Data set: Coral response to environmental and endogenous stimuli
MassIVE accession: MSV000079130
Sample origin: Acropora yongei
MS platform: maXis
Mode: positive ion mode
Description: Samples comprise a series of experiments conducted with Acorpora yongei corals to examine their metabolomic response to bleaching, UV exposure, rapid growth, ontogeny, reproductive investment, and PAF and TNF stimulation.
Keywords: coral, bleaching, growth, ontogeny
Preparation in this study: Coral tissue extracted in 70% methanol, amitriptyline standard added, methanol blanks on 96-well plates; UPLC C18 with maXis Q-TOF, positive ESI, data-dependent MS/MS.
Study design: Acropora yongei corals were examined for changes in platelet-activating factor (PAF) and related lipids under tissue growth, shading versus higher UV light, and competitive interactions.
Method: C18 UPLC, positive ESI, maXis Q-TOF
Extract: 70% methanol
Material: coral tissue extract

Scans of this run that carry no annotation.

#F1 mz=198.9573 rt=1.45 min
138.950 ... 999, 122.949 ... 893, 156.961 ... 445, 174.975 ... 442, 158.968 ... 299, 140.956 ... 292, 176.982 ... 274, 141.944 ... 230, 131.970 ... 199, 110.976 ... 190, 170.958 ... 180, 139.003 ... 174, 142.949 ... 162, 106.957 ... 159, 162.949 ... 159, 141.961 ... 149, 120.954 ... 146, 96.962 ... 143, 177.979 ... 143, 116.937 ... 140, 154.950 ... 140, 134.942 ... 137, 138.968 ... 137, 150.954 ... 137, 155.978 ... 131, 168.976 ... 125, 194.985 ... 125, 159.077 ... 115, 160.910 ... 115, 175.968 ... 103

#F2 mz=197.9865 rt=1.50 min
156.959 ... 999, 138.951 ... 760, 174.971 ... 719, 120.954 ... 631, 158.969 ... 545, 122.950 ... 474, 168.966 ... 419, 140.958 ... 276, 150.956 ... 228, 156.983 ... 228, 139.950 ... 215, 176.983 ... 201, 118.919 ... 184, 143.943 ... 167, 152.947 ... 164, 154.908 ... 164, 172.923 ... 164, 192.984 ... 153, 116.931 ... 150, 157.963 ... 150, 175.967 ... 150, 113.961 ... 147, 128.963 ... 147, 96.960 ... 143, 140.976 ... 140, 101.949 ... 136, 134.950 ... 123, 171.948 ... 112, 183.944 ... 82, 159.844 ... 55

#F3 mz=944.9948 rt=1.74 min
221.088 ... 999, 927.725 ... 867, 832.594 ... 792, 395.285 ... 773, 800.459 ... 660, 785.669 ... 584, 915.671 ... 490, 628.765 ... 452, 928.780 ... 414

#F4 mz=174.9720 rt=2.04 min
138.952 ... 999, 156.964 ... 839, 174.971 ... 443, 140.959 ... 384, 158.969 ... 329, 122.953 ... 323, 124.969 ... 224, 164.094 ... 188, 108.960 ... 184, 115.960 ... 178, 170.984 ... 178, 133.930 ... 163, 152.955 ... 160, 134.946 ... 157, 88.997 ... 154, 116.935 ... 145, 157.919 ... 145, 169.958 ... 145, 120.941 ... 129, 139.136 ... 123, 150.020 ... 111, 170.966 ... 101, 150.953 ... 98, 118.928 ... 89

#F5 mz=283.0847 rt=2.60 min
136.062 ... 999, 152.947 ... 238, 236.909 ... 169, 258.178 ... 169, 206.923 ... 155, 263.898 ... 150, 164.002 ... 145, 173.930 ... 145, 267.932 ... 145, 185.922 ... 143, 206.005 ... 140, 242.956 ... 138, 121.101 ... 136, 184.936 ... 133, 213.921 ... 133, 232.100 ... 128, 107.084 ... 126, 95.093 ... 124, 193.969 ... 114, 137.043 ... 112, 202.892 ... 109, 128.985 ... 102, 231.933 ... 102, 237.878 ... 90, 171.026 ... 86, 186.960 ... 83, 217.015 ... 83, 245.901 ... 83, 270.021 ... 81, 261.907 ... 71, 198.912 ... 64, 221.938 ... 57, 242.926 ... 45

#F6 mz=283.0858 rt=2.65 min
136.063 ... 999, 187.036 ... 218, 173.930 ... 203, 230.928 ... 203, 195.908 ... 200, 159.117 ... 186, 123.043 ... 177, 202.946 ... 172, 161.097 ... 163, 128.987 ... 160, 231.924 ... 155, 223.093 ... 152, 278.933 ... 152, 137.064 ... 146, 262.924 ... 146, 137.138 ... 143, 210.861 ... 140, 183.035 ... 137, 211.098 ... 135, 151.009 ... 132, 166.936 ... 132, 191.929 ... 129, 136.006 ... 126, 121.097 ... 117, 171.959 ... 117, 190.932 ... 115, 188.916 ... 112, 236.903 ... 109, 136.871 ... 106, 177.900 ... 106, 227.890 ... 106, 244.916 ... 106, 279.052 ... 83, 264.940 ... 46

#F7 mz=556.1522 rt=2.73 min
136.062 ... 999, 382.319 ... 260, 207.081 ... 224, 137.065 ... 214, 468.021 ... 191, 225.089 ... 188, 341.396 ... 182, 313.133 ... 175, 386.428 ... 175, 445.859 ... 175, 216.083 ... 169, 251.093 ... 169, 208.076 ... 165, 374.153 ... 156, 221.106 ... 152, 426.853 ... 152, 292.914 ... 140, 252.128 ... 136, 121.104 ... 120, 439.532 ... 120, 119.039 ... 117, 554.112 ... 114, 311.143 ... 101, 381.927 ... 97, 452.921 ... 94, 481.114 ... 94, 341.856 ... 88, 472.873 ... 65, 435.029 ... 52

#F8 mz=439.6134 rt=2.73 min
136.061 ... 999, 216.089 ... 210, 285.852 ... 143, 359.879 ... 143, 360.366 ... 143, 136.120 ... 133, 425.099 ... 131, 106.049 ... 127, 381.374 ... 125, 239.089 ... 118, 352.382 ... 118, 199.039 ... 114, 342.817 ... 114, 340.184 ... 112, 410.157 ... 106, 218.092 ... 104, 195.101 ... 102, 363.869 ... 100, 378.922 ... 100, 437.294 ... 100, 152.058 ... 92, 217.091 ... 88, 342.025 ... 88, 257.913 ... 82, 329.156 ... 82, 342.162 ... 82, 332.068 ... 80, 370.869 ... 80, 361.024 ... 78, 312.933 ... 69, 368.982 ... 67, 420.128 ... 67, 305.983 ... 55, 366.177 ... 49, 137.081 ... 39

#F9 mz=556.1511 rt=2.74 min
136.062 ... 999, 226.091 ... 226, 225.092 ... 134, 460.731 ... 132, 119.036 ... 130, 137.059 ... 130, 95.014 ... 125, 541.734 ... 123, 207.079 ... 116, 446.851 ... 114, 321.932 ... 112, 394.901 ... 112, 327.141 ... 107, 470.854 ... 107, 321.068 ... 105, 235.991 ... 103, 247.076 ... 103, 205.010 ... 98, 424.438 ... 94, 425.004 ... 92, 216.092 ... 89, 330.023 ... 89, 398.897 ... 89, 405.138 ... 89, 208.079 ... 87, 155.191 ... 85, 538.261 ... 85, 408.828 ... 80, 324.942 ... 76, 409.996 ... 76, 425.825 ... 74, 369.031 ... 72, 499.841 ... 72, 143.907 ... 69, 547.000 ... 69, 279.123 ... 63

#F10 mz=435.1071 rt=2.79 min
136.063 ... 999, 216.092 ... 282, 401.868 ... 232, 263.087 ... 188, 348.861 ... 183, 313.142 ... 177, 347.190 ... 172, 129.106 ... 155, 262.903 ... 155, 261.144 ... 152, 354.399 ... 152, 416.851 ... 152, 104.098 ... 144, 260.932 ... 144, 247.073 ... 138, 338.344 ... 138, 184.074 ... 133, 217.094 ... 133, 257.127 ... 133, 277.098 ... 133, 425.005 ... 133, 166.086 ... 130, 339.887 ... 130, 339.410 ... 127, 138.073 ... 125, 299.060 ... 119, 310.915 ... 119, 351.893 ... 119, 330.866 ... 116, 334.158 ... 116, 341.827 ... 113, 361.262 ... 113, 209.088 ... 108, 311.168 ... 108, 322.239 ... 108, 406.405 ... 105

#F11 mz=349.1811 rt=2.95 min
349.182 ... 999, 333.245 ... 193, 136.978 ... 188, 224.967 ... 185, 195.133 ... 168, 221.032 ... 166, 183.003 ... 160, 205.195 ... 152, 181.131 ... 149, 190.059 ... 149, 216.066 ... 146, 221.956 ... 141, 271.105 ... 141, 258.898 ... 138, 198.161 ... 135, 251.844 ... 135, 105.069 ... 130, 305.882 ... 130, 181.024 ... 119, 131.082 ... 116, 152.070 ... 110, 138.970 ... 108, 172.113 ... 105, 199.117 ... 105, 295.105 ... 99, 298.868 ... 97, 172.003 ... 94, 144.015 ... 88, 191.106 ... 86, 281.194 ... 77, 243.976 ... 58, 304.266 ... 52

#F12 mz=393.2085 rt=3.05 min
393.209 ... 999, 227.920 ... 162, 378.229 ... 138, 182.086 ... 131, 123.083 ... 124, 169.105 ... 122, 253.087 ... 120, 286.964 ... 120, 344.381 ... 120, 154.913 ... 116, 159.091 ... 114, 294.080 ... 114, 186.917 ... 113, 309.149 ... 113, 329.196 ... 111, 357.899 ... 105, 197.128 ... 98, 212.062 ... 98, 221.133 ... 98, 112.994 ... 96, 305.152 ... 94, 149.025 ... 93, 261.057 ... 93, 376.207 ... 93, 377.900 ... 91, 156.084 ... 89, 170.974 ... 89, 293.180 ... 89, 237.108 ... 87, 134.943 ... 84, 256.196 ... 84, 337.126 ... 84, 282.099 ... 82, 347.179 ... 82, 269.060 ... 78, 175.108 ... 76

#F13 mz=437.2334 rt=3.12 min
437.235 ... 999, 320.394 ... 129, 223.161 ... 125, 110.072 ... 117, 261.202 ... 108, 330.406 ... 105, 433.220 ... 103, 342.175 ... 100, 212.059 ... 96, 292.866 ... 96, 379.150 ... 96, 110.099 ... 93, 118.991 ... 91, 129.101 ... 91, 99.985 ... 90, 332.872 ... 90, 233.992 ... 87, 249.110 ... 87, 359.995 ... 87, 145.086 ... 85, 279.152 ... 85, 214.130 ... 83, 359.131 ... 83, 395.208 ... 80, 293.919 ... 77, 136.092 ... 74, 213.080 ... 74, 322.881 ... 74, 325.224 ... 73, 342.846 ... 73, 240.133 ... 68, 363.174 ... 68, 225.176 ... 67, 333.027 ... 65, 405.205 ... 65, 269.109 ... 64

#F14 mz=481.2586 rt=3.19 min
481.264 ... 999, 383.695 ... 109, 393.040 ... 102, 185.098 ... 97, 275.993 ... 94, 246.141 ... 93, 385.377 ... 93, 370.355 ... 87, 348.887 ... 86, 354.818 ... 86, 351.181 ... 84, 229.063 ... 83, 320.936 ... 79, 164.926 ... 74, 295.114 ... 74, 133.065 ... 73, 350.204 ... 73, 157.013 ... 72, 226.109 ... 70, 309.835 ... 70, 351.087 ... 70, 114.090 ... 67, 303.066 ... 67, 433.175 ... 67, 197.128 ... 66, 296.934 ... 66, 424.841 ... 66, 223.025 ... 64, 141.071 ... 63, 120.083 ... 62, 322.932 ... 62, 128.106 ... 60, 175.113 ... 60, 200.107 ... 60, 130.057 ... 59, 279.139 ... 59

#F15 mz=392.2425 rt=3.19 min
334.711 ... 999, 298.187 ... 850, 326.696 ... 850, 387.262 ... 757, 335.217 ... 702, 239.052 ... 538, 311.698 ... 531, 298.699 ... 515, 294.896 ... 500, 363.387 ... 492, 363.225 ... 484, 112.088 ... 476, 329.171 ... 476, 341.047 ... 476, 244.132 ... 468, 101.075 ... 461, 129.072 ... 461, 149.025 ... 461, 329.236 ... 461, 362.720 ... 453, 171.107 ... 445, 280.911 ... 445, 257.076 ... 437, 272.184 ... 437, 350.231 ... 437, 367.252 ... 429, 202.148 ... 421, 254.165 ... 421, 287.946 ... 421, 305.159 ... 421, 306.701 ... 414, 376.335 ... 414, 103.055 ... 406, 355.273 ... 406, 173.075 ... 398, 282.157 ... 398

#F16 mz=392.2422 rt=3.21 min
392.246 ... 999, 343.717 ... 378, 318.191 ... 240, 326.701 ... 223, 111.083 ... 220, 242.198 ... 215, 307.736 ... 200, 321.215 ... 198, 205.038 ... 183, 242.012 ... 178, 249.116 ... 178, 330.916 ... 178, 120.094 ... 172, 344.203 ... 172, 116.069 ... 169, 261.192 ... 169, 386.263 ... 169, 352.187 ... 166, 356.877 ... 166, 384.673 ... 166, 221.126 ... 161, 335.213 ... 161, 272.170 ... 158, 312.918 ... 158, 188.140 ... 155, 362.734 ... 155, 384.755 ... 155, 388.723 ... 155, 308.830 ... 152, 335.111 ... 152, 278.052 ... 150, 314.201 ... 150, 322.982 ... 150, 137.045 ... 147, 163.009 ... 147, 185.079 ... 147

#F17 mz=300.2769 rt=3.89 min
140.143 ... 999, 263.735 ... 721, 235.167 ... 622, 123.115 ... 374, 149.029 ... 284, 129.105 ... 275, 104.115 ... 258, 225.941 ... 255, 264.736 ... 241, 185.001 ... 232, 256.945 ... 228, 123.078 ... 225, 171.121 ... 225, 235.011 ... 225, 214.918 ... 222, 239.154 ... 222, 205.127 ... 215, 134.110 ... 205, 100.891 ... 202, 186.145 ... 202, 112.922 ... 199, 139.080 ... 192, 168.043 ... 192, 232.916 ... 192, 236.952 ... 179, 259.180 ... 179, 169.085 ... 175, 189.089 ... 175, 193.023 ... 172, 209.148 ... 172, 221.927 ... 172, 233.929 ... 172, 264.245 ... 172, 141.151 ... 169, 157.098 ... 169, 165.084 ... 165

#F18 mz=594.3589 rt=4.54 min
576.352 ... 999, 104.106 ... 514, 577.359 ... 295, 558.337 ... 291, 178.109 ... 255, 594.363 ... 213, 250.132 ... 161, 132.102 ... 144, 559.345 ... 144, 388.206 ... 130, 157.118 ... 127, 453.294 ... 127, 339.061 ... 125, 105.112 ... 121, 464.810 ... 121, 382.035 ... 119, 123.112 ... 115, 578.362 ... 115, 352.210 ... 113, 481.295 ... 109, 579.353 ... 109, 319.134 ... 107, 396.841 ... 107, 267.105 ... 104, 331.957 ... 102, 560.346 ... 100, 225.161 ... 98, 550.393 ... 98, 134.105 ... 96, 381.137 ... 96, 459.825 ... 96, 185.085 ... 94, 414.866 ... 94, 397.011 ... 92, 137.061 ... 90, 453.044 ... 90

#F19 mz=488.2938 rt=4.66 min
488.299 ... 999, 413.270 ... 109, 470.286 ... 62, 474.259 ... 46, 250.989 ... 41, 347.179 ... 39, 295.211 ... 38, 101.063 ... 37, 163.070 ... 36, 347.112 ... 36, 184.109 ... 35, 327.026 ... 34, 360.434 ... 34, 379.185 ... 34, 237.139 ... 33, 340.962 ... 31, 349.132 ... 31, 471.325 ... 31, 392.098 ... 30, 395.265 ... 30, 412.272 ... 30, 271.127 ... 28, 440.826 ... 28, 201.012 ... 28, 241.171 ... 28, 453.264 ... 28, 486.211 ... 28, 107.967 ... 27, 193.111 ... 27, 427.177 ... 27, 175.152 ... 26, 293.166 ... 26, 348.147 ... 26, 355.254 ... 25, 414.307 ... 25, 401.198 ... 25

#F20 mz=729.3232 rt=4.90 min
603.225 ... 999, 601.205 ... 540, 604.226 ... 418, 602.211 ... 323, 727.315 ... 247, 729.325 ... 242, 367.210 ... 176, 605.229 ... 174, 439.486 ... 171, 153.093 ... 166, 441.163 ... 163, 261.116 ... 160, 530.537 ... 152, 599.842 ... 152, 99.046 ... 149, 600.198 ... 147, 107.961 ... 141, 363.088 ... 141, 653.207 ... 141, 532.923 ... 138, 644.907 ... 138, 423.230 ... 136, 306.178 ... 133, 564.126 ... 133, 644.381 ... 130, 207.101 ... 128, 351.188 ... 128, 682.334 ... 128, 371.221 ... 125, 243.933 ... 122, 263.184 ... 122, 573.202 ... 122, 647.147 ... 122, 711.306 ... 122, 333.140 ... 119, 497.175 ... 119

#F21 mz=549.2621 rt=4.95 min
549.264 ... 999, 214.058 ... 215, 111.049 ... 194, 429.352 ... 191, 347.179 ... 188, 507.249 ... 188, 215.072 ... 185, 377.107 ... 185, 132.987 ... 182, 196.109 ... 182, 485.305 ... 182, 175.956 ... 176, 283.167 ... 176, 339.164 ... 176, 330.917 ... 174, 414.845 ... 174, 287.058 ... 168, 403.245 ... 168, 439.143 ... 168, 547.223 ... 168, 223.102 ... 165, 305.141 ... 165, 547.253 ... 165, 248.018 ... 161, 273.229 ... 159, 282.899 ... 159, 189.051 ... 155, 308.079 ... 155, 307.140 ... 153, 348.883 ... 153, 362.170 ... 153, 412.882 ... 153, 231.058 ... 150, 358.123 ... 147, 248.172 ... 144, 458.946 ... 144

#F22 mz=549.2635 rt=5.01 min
549.266 ... 999, 547.253 ... 232, 422.198 ... 98, 173.017 ... 83, 267.115 ... 81, 391.199 ... 81, 498.169 ... 73, 157.098 ... 72, 221.147 ... 72, 159.120 ... 71, 235.133 ... 67, 470.880 ... 65, 411.193 ... 64, 201.000 ... 63, 283.917 ... 63, 277.094 ... 62, 382.825 ... 62, 279.192 ... 61, 300.124 ... 61, 333.176 ... 61, 396.983 ... 61, 259.083 ... 59, 383.195 ... 59, 414.189 ... 59, 421.189 ... 59, 104.111 ... 57, 123.083 ... 57, 233.114 ... 57, 312.116 ... 57, 375.173 ... 57, 440.249 ... 57, 490.867 ... 57, 361.125 ... 56, 347.060 ... 55, 367.190 ... 55, 199.030 ... 54

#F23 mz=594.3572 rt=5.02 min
594.359 ... 999, 132.101 ... 667, 104.109 ... 215, 472.090 ... 215, 165.092 ... 208, 215.122 ... 205, 354.031 ... 192, 479.897 ... 189, 407.963 ... 185, 420.001 ... 185, 184.081 ... 182, 209.079 ... 182, 277.137 ... 182, 304.193 ... 179, 236.129 ... 176, 365.142 ... 176, 247.135 ... 172, 281.144 ... 172, 287.129 ... 172, 576.272 ... 169, 592.417 ... 169, 391.211 ... 166, 551.332 ... 163, 192.070 ... 160, 576.320 ... 160, 178.107 ... 156, 223.093 ... 156, 412.938 ... 156, 591.327 ... 153, 255.127 ... 150, 517.023 ... 146, 592.514 ... 146, 321.096 ... 143, 550.360 ... 143, 321.139 ... 137, 347.156 ... 137

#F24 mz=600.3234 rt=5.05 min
184.073 ... 999, 258.216 ... 203, 405.887 ... 181, 316.112 ... 178, 165.092 ... 175, 396.084 ... 175, 104.107 ... 173, 293.115 ... 167, 115.036 ... 161, 158.972 ... 159, 458.895 ... 159, 541.243 ... 159, 364.693 ... 156, 538.330 ... 153, 268.160 ... 150, 109.102 ... 147, 161.049 ... 147, 172.084 ... 147, 223.132 ... 139, 277.194 ... 139, 415.308 ... 136, 569.375 ... 136, 584.336 ... 136, 369.199 ... 134, 374.056 ... 131, 597.343 ... 131, 305.176 ... 128, 125.999 ... 125, 313.137 ... 125, 427.165 ... 125, 455.113 ... 125, 98.983 ... 122, 290.182 ... 122, 297.127 ... 122, 163.121 ... 117, 422.755 ... 117

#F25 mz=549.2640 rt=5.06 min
549.262 ... 999, 442.180 ... 186, 104.106 ... 179, 390.924 ... 179, 293.135 ... 166, 249.116 ... 161, 547.252 ... 153, 209.050 ... 148, 175.113 ... 146, 376.921 ... 143, 431.428 ... 143, 434.219 ... 143, 300.918 ... 140, 391.258 ... 138, 406.914 ... 138, 534.356 ... 138, 201.020 ... 135, 340.855 ... 135, 307.157 ... 130, 295.146 ... 128, 386.200 ... 128, 493.798 ... 128, 275.123 ... 125, 296.172 ... 125, 129.105 ... 120, 245.143 ... 118, 186.088 ... 115, 321.164 ... 115, 275.087 ... 112, 316.951 ... 112, 197.117 ... 107, 453.094 ... 107, 227.118 ... 105, 246.010 ... 102, 282.129 ... 102, 307.084 ... 102

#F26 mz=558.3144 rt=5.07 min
184.075 ... 999, 555.344 ... 170, 236.147 ... 155, 255.180 ... 143, 298.135 ... 136, 493.299 ... 126, 307.157 ... 122, 375.188 ... 122, 395.482 ... 121, 185.077 ... 115, 388.947 ... 109, 123.078 ... 107, 325.217 ... 106, 352.124 ... 106, 364.978 ... 106, 199.156 ... 98, 404.205 ... 98, 408.883 ... 98, 489.311 ... 98, 104.104 ... 94, 291.149 ... 94, 451.160 ... 94, 179.104 ... 92, 181.035 ... 92, 183.065 ... 92, 240.914 ... 92, 177.003 ... 90, 538.380 ... 89, 103.061 ... 87, 303.839 ... 87, 325.153 ... 87, 194.124 ... 85, 412.279 ... 85, 127.031 ... 83, 312.116 ... 83, 329.152 ... 83

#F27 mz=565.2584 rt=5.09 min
439.158 ... 999, 440.160 ... 348, 259.073 ... 170, 276.912 ... 161, 250.075 ... 157, 441.166 ... 157, 357.122 ... 154, 331.101 ... 145, 427.159 ... 143, 176.075 ... 134, 219.095 ... 134, 307.052 ... 129, 109.101 ... 120, 263.116 ... 117, 418.191 ... 117, 489.174 ... 115, 459.235 ... 110, 309.134 ... 108, 318.974 ... 108, 395.141 ... 108, 305.102 ... 106, 475.155 ... 106, 291.165 ... 104, 350.136 ... 104, 370.871 ... 104, 427.197 ... 104, 361.102 ... 101, 480.293 ... 101, 412.182 ... 99, 413.144 ... 99, 209.084 ... 97, 293.046 ... 97, 480.245 ... 97, 193.080 ... 94, 251.121 ... 94, 509.209 ... 94

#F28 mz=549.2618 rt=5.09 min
547.250 ... 999, 549.262 ... 943, 505.292 ... 142, 227.139 ... 140, 247.160 ... 140, 386.208 ... 127, 334.357 ... 125, 463.236 ... 125, 397.919 ... 123, 167.000 ... 121, 333.884 ... 114, 358.133 ... 114, 442.473 ... 112, 158.966 ... 110, 181.048 ... 110, 263.167 ... 110, 374.918 ... 110, 505.793 ... 110, 184.075 ... 108, 291.145 ... 108, 345.125 ... 108, 211.089 ... 106, 273.162 ... 105, 365.190 ... 105, 359.134 ... 103, 147.111 ... 101, 341.958 ... 101, 283.109 ... 99, 410.958 ... 99, 450.209 ... 99, 132.100 ... 95, 185.040 ... 93, 298.932 ... 93, 334.175 ... 93, 188.151 ... 92, 323.132 ... 92

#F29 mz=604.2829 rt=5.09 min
184.072 ... 999, 327.235 ... 289, 209.130 ... 266, 412.064 ... 232, 210.104 ... 225, 293.070 ... 222, 305.240 ... 222, 404.865 ... 215, 560.250 ... 212, 171.140 ... 205, 405.125 ... 205, 350.244 ... 202, 523.135 ... 202, 455.851 ... 198, 126.059 ... 195, 237.145 ... 195, 177.128 ... 192, 213.173 ... 192, 567.220 ... 192, 91.054 ... 185, 522.275 ... 185, 215.148 ... 182, 237.071 ... 182, 265.186 ... 182, 147.121 ... 178, 163.151 ... 178, 104.110 ... 175, 173.021 ... 175, 528.905 ... 175, 459.901 ... 172, 503.205 ... 172, 292.134 ... 168, 381.922 ... 168, 601.338 ... 168, 604.289 ... 168, 281.170 ... 165

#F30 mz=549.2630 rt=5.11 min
549.266 ... 999, 547.254 ... 370, 117.960 ... 134, 547.307 ... 113, 444.338 ... 88, 219.095 ... 83, 298.926 ... 83, 429.228 ... 83, 162.946 ... 81, 328.025 ... 76, 331.098 ... 76, 124.085 ... 75, 457.281 ... 73, 107.961 ... 70, 179.064 ... 70, 217.038 ... 70, 323.211 ... 70, 251.124 ... 67, 293.177 ... 67, 315.055 ... 67, 439.168 ... 67, 286.088 ... 66, 288.084 ... 66, 197.075 ... 65, 359.146 ... 64, 268.085 ... 62, 339.131 ... 62, 418.204 ... 62, 289.054 ... 61, 412.874 ... 61, 537.287 ... 61, 203.108 ... 60, 205.121 ... 60, 307.095 ... 60, 312.081 ... 60, 509.183 ... 60

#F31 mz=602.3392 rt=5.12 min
184.075 ... 999, 602.345 ... 233, 454.833 ... 224, 450.527 ... 215, 600.334 ... 212, 123.083 ... 180, 252.131 ... 174, 459.817 ... 165, 203.156 ... 162, 299.170 ... 162, 207.066 ... 159, 319.085 ... 153, 279.069 ... 150, 380.885 ... 150, 394.169 ... 150, 309.247 ... 147, 567.335 ... 147, 243.066 ... 144, 267.134 ... 144, 277.131 ... 144, 145.106 ... 141, 197.075 ... 141, 257.219 ... 141, 272.157 ... 141, 353.156 ... 141, 361.163 ... 141, 235.136 ... 139, 407.200 ... 139, 566.316 ... 139, 193.122 ... 136, 349.098 ... 136, 347.119 ... 133, 343.252 ... 130, 383.176 ... 130, 407.850 ... 130, 515.259 ... 130

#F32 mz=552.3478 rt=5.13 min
534.342 ... 999, 104.107 ... 927, 552.353 ... 765, 184.072 ... 336, 132.101 ... 275, 181.086 ... 249, 549.347 ... 203, 361.205 ... 200, 223.105 ... 190, 467.822 ... 182, 430.689 ... 180, 392.988 ... 170, 433.009 ... 170, 297.087 ... 164, 159.117 ... 159, 550.328 ... 157, 185.090 ... 154, 362.211 ... 154, 382.230 ... 154, 133.106 ... 151, 420.294 ... 151, 176.099 ... 149, 175.028 ... 144, 307.153 ... 144, 265.108 ... 141, 321.913 ... 141, 535.348 ... 141, 210.081 ... 139, 222.116 ... 139, 236.150 ... 136, 251.080 ... 136, 373.040 ... 136, 187.148 ... 134, 216.019 ... 134, 550.264 ... 131, 137.129 ... 128

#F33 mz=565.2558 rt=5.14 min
439.156 ... 999, 441.175 ... 320, 440.162 ... 240, 259.084 ... 83, 427.159 ... 81, 547.245 ... 80, 549.258 ... 75, 185.041 ... 70, 253.185 ... 67, 450.496 ... 65, 442.176 ... 62, 307.117 ... 61, 417.480 ... 61, 222.125 ... 58, 225.068 ... 57, 277.101 ... 53, 442.988 ... 53, 411.163 ... 52, 195.066 ... 51, 463.168 ... 51, 367.213 ... 50, 358.126 ... 49, 501.185 ... 49, 206.102 ... 49, 183.062 ... 48, 235.129 ... 48, 565.263 ... 48, 443.191 ... 46, 201.037 ... 45, 337.171 ... 45, 461.230 ... 45, 467.181 ... 45, 159.122 ... 44, 362.125 ... 44, 442.795 ... 44, 527.044 ... 44

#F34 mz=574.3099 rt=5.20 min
184.073 ... 999, 121.104 ... 139, 317.161 ... 139, 392.039 ... 133, 240.130 ... 129, 327.670 ... 127, 227.058 ... 122, 185.077 ... 118, 361.266 ... 115, 260.094 ... 113, 245.071 ... 111, 334.875 ... 111, 167.088 ... 109, 427.194 ... 109, 420.246 ... 107, 395.174 ... 103, 456.065 ... 103, 201.034 ... 100, 448.245 ... 100, 197.114 ... 96, 371.187 ... 96, 385.212 ... 96, 515.246 ... 94, 169.118 ... 92, 393.182 ... 90, 207.138 ... 89, 297.205 ... 89, 159.087 ... 87, 317.136 ... 87, 389.977 ... 87, 215.110 ... 85, 448.210 ... 85, 117.071 ... 83, 169.087 ... 83, 324.830 ... 83, 101.063 ... 81

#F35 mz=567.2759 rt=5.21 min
441.174 ... 999, 331.100 ... 451, 442.178 ... 437, 123.041 ... 222, 357.120 ... 197, 138.035 ... 185, 345.124 ... 180, 389.143 ... 178, 565.336 ... 178, 259.076 ... 171, 359.126 ... 166, 251.118 ... 162, 369.196 ... 157, 428.161 ... 157, 298.159 ... 155, 201.051 ... 153, 395.221 ... 153, 439.165 ... 153, 505.311 ... 153, 291.119 ... 150, 156.039 ... 143, 337.199 ... 143, 233.035 ... 141, 549.255 ... 141, 549.294 ... 141, 565.214 ... 141, 253.103 ... 139, 344.869 ... 139, 361.171 ... 139, 308.880 ... 136, 203.056 ... 134, 133.104 ... 130, 284.125 ... 127, 358.126 ... 127, 434.149 ... 127, 444.200 ... 127

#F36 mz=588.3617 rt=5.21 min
184.074 ... 999, 197.086 ... 192, 161.162 ... 168, 453.247 ... 158, 137.057 ... 153, 119.041 ... 151, 485.174 ... 151, 183.949 ... 148, 98.985 ... 146, 309.047 ... 141, 175.042 ... 136, 394.335 ... 136, 444.095 ... 136, 457.183 ... 136, 107.084 ... 131, 111.081 ... 129, 330.812 ... 129, 405.194 ... 129, 444.297 ... 129, 249.182 ... 126, 444.221 ... 126, 502.193 ... 124, 473.969 ... 122, 141.061 ... 119, 158.070 ... 119, 185.041 ... 119, 331.123 ... 119, 357.350 ... 117, 95.088 ... 112, 389.242 ... 112, 104.107 ... 107, 210.113 ... 107, 353.190 ... 107, 349.277 ... 105, 393.234 ... 102, 157.088 ... 100

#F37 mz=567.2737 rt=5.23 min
441.175 ... 999, 358.124 ... 473, 442.181 ... 404, 442.244 ... 378, 547.241 ... 299, 565.279 ... 288, 201.037 ... 254, 185.043 ... 233, 565.260 ... 230, 184.032 ... 225, 245.059 ... 225, 444.247 ... 209, 443.245 ... 193, 551.351 ... 190, 217.091 ... 188, 104.109 ... 185, 161.097 ... 174, 208.113 ... 174, 304.144 ... 172, 567.281 ... 172, 113.028 ... 166, 99.046 ... 156, 176.088 ... 156, 324.092 ... 156, 388.122 ... 156, 397.162 ... 156, 439.154 ... 156, 364.207 ... 153, 182.022 ... 151, 256.161 ... 151, 452.209 ... 151, 552.234 ... 151, 127.033 ... 145, 316.194 ... 145, 320.184 ... 140, 131.089 ... 137

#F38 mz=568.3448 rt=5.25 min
442.246 ... 999, 443.246 ... 240, 104.106 ... 119, 132.101 ... 90, 358.121 ... 77, 568.341 ... 68, 441.170 ... 60, 331.103 ... 60, 387.121 ... 55, 444.242 ... 53, 259.070 ... 51, 442.163 ... 44, 414.246 ... 44, 367.370 ... 40, 185.047 ... 39, 195.016 ... 37, 341.135 ... 37, 110.070 ... 36, 195.060 ... 35, 388.124 ... 35, 306.162 ... 34, 275.077 ... 33, 120.085 ... 32, 133.107 ... 32, 443.789 ... 32, 220.045 ... 31, 449.263 ... 31, 550.356 ... 31, 227.178 ... 30, 434.530 ... 30, 439.844 ... 30, 547.246 ... 30, 348.155 ... 29, 387.226 ... 29, 551.337 ... 29, 250.894 ... 28

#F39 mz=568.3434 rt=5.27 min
442.243 ... 999, 443.248 ... 323, 306.153 ... 237, 331.100 ... 201, 444.249 ... 194, 132.101 ... 172, 332.109 ... 170, 140.065 ... 112, 451.266 ... 105, 216.054 ... 101, 393.186 ... 101, 181.081 ... 100, 241.081 ... 100, 373.176 ... 100, 223.093 ... 96, 380.667 ... 96, 141.092 ... 94, 178.105 ... 94, 307.183 ... 94, 291.207 ... 93, 399.215 ... 93, 549.268 ... 93, 179.064 ... 91, 125.089 ... 89, 418.156 ... 89, 434.215 ... 89, 445.380 ... 89, 265.021 ... 88, 467.204 ... 88, 310.999 ... 86, 333.100 ... 86, 127.123 ... 82, 318.101 ... 82, 185.044 ... 81, 234.130 ... 79, 251.131 ... 79

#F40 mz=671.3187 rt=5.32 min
671.324 ... 999, 474.570 ... 93, 149.098 ... 86, 145.108 ... 73, 463.258 ... 73, 127.040 ... 72, 238.120 ... 70, 239.170 ... 70, 341.216 ... 68, 344.148 ... 67, 277.184 ... 65, 355.178 ... 63, 357.067 ... 63, 416.204 ... 63, 531.586 ... 63, 305.172 ... 62, 215.183 ... 61, 367.167 ... 60, 509.279 ... 60, 669.691 ... 60, 423.725 ... 59, 567.311 ... 59, 259.083 ... 58, 121.106 ... 56, 225.125 ... 54, 383.203 ... 54, 163.152 ... 53, 300.942 ... 53, 493.268 ... 53, 505.749 ... 53, 161.127 ... 52, 229.162 ... 52, 361.216 ... 52, 376.218 ... 52, 506.098 ... 52, 636.287 ... 52
